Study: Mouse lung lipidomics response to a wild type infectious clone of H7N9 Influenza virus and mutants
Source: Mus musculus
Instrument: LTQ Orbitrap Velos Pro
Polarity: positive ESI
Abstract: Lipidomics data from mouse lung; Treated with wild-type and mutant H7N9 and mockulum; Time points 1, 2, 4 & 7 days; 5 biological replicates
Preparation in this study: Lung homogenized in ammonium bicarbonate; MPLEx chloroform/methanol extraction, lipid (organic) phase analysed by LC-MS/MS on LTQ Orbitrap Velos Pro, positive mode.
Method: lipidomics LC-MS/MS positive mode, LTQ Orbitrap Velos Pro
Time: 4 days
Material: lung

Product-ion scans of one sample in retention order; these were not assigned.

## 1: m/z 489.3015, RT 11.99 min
**MAJOR [>25%]** 433.2133 / 432.2780
**MINOR [<25%]** 433.8450 / 377.1718 / 376.1517

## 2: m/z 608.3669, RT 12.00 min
**MAJOR [>25%]** 591.3348 / 590.3354 / 563.3058 / 545.3138 / 533.4325 / 510.3648
**MINOR [<25%]** 600.0662 / 579.3336 / 572.5198 / 557.9664 / 554.3439 / 553.2773 / 552.4597 / 551.7391 / 550.6091 / 548.2211 / 546.5189 / 538.3792 / 529.3956 / 523.1712 / 507.3223 / 504.1878 / 503.2393 / 489.4774 / 487.4672 / 475.3391 / 471.2755 / 429.0326 / 423.4378 / 385.3610 / 381.3927 / 371.3041 / 364.3763 / 332.2391 / 311.0380 / 184.1201

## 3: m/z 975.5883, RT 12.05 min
**MAJOR [>25%]** 489.2974 / 488.3133 / 487.3057 / 432.2161 / 431.3027 / 376.1588 / 375.1557
**MINOR [<25%]** 433.1735 / 377.1633 / 320.0919 / 319.0907 / 263.9380 / 263.0147

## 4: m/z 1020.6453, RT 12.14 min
**MAJOR [>25%]** 1002.8032 / 960.4806 / 936.5756 / 935.4380 / 917.4482 / 901.8657 / 880.4908 / 878.6461 / 807.2740 / 735.1324 / 534.5366 / 533.3016 / 532.4608
**MINOR [<25%]** 1001.3370 / 987.4362 / 985.6587 / 976.6532 / 965.4763 / 899.5334 / 891.4087 / 808.5182 / 776.2969 / 716.4126 / 675.6803 / 646.6365 / 645.4033 / 638.4876 / 595.6448 / 579.3152 / 571.3929 / 536.2015 / 516.4434 / 476.1512 / 379.2590 / 355.2661

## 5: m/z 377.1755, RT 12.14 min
**MAJOR [>25%]** 321.1133 / 320.1106 / 265.0504 / 264.0483
**MINOR [<25%]** 263.0445

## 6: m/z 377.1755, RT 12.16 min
**MAJOR [>25%]** 321.1504 / 320.1596
**MINOR [<25%]** 319.1422

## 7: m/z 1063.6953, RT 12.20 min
**MAJOR [>25%]** 1045.7721 / 1007.5637 / 1006.4541 / 1003.6418 / 998.2206 / 978.3110 / 880.5354 / 815.8801 / 581.5973 / 569.8517 / 568.3251 / 559.3002 / 516.5157 / 485.3222 / 457.3753
**MINOR [<25%]** 1000.7053 / 980.0626 / 975.7704 / 961.4733 / 942.3036 / 863.6259 / 717.5852 / 707.2969 / 677.8941 / 671.5853 / 661.4133 / 597.2638 / 585.3840 / 579.2773 / 575.1198 / 545.4246 / 531.3013 / 496.4345 / 409.4409 / 403.1315 / 283.2031

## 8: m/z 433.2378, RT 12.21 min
**MAJOR [>25%]** 377.1478 / 98.9837
**MINOR [<25%]** 353.2432 / 332.1322 / 331.1294 / 321.1113 / 320.1115 / 264.0485 / 210.9486

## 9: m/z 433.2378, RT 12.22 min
**MAJOR [>25%]** 388.1904 / 377.1667 / 320.8880
**MINOR [<25%]** 424.9934 / 415.3271 / 387.2397 / 376.1825 / 322.8900 / 275.2254 / 211.0722

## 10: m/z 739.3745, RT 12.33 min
**MAJOR [>25%]** 721.6801 / 681.1610 / 641.6435 / 275.2671 / 274.1422
**MINOR [<25%]** 730.7346 / 722.7529 / 708.4805 / 707.7317 / 705.4010 / 703.9177 / 694.4681 / 692.8933 / 681.8574 / 658.6075 / 651.5332 / 649.3174 / 636.3805 / 617.3091 / 607.6099 / 569.9534 / 560.4763 / 554.5676 / 546.3575 / 545.5308 / 516.3301 / 437.2988 / 425.3592 / 409.3754 / 381.3525 / 367.1892 / 339.2675 / 336.3557 / 269.2715 / 255.2618 / 243.1246

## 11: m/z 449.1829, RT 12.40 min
**MAJOR [>25%]** 417.1381 / 242.9582
**MINOR [<25%]** 404.2339 / 313.2394 / 146.9654

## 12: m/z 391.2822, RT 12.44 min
**MAJOR [>25%]** 279.1101 / 148.9852 / 113.0883
**MINOR [<25%]** 373.2756 / 334.9991 / 261.1768 / 166.9663 / 71.0937
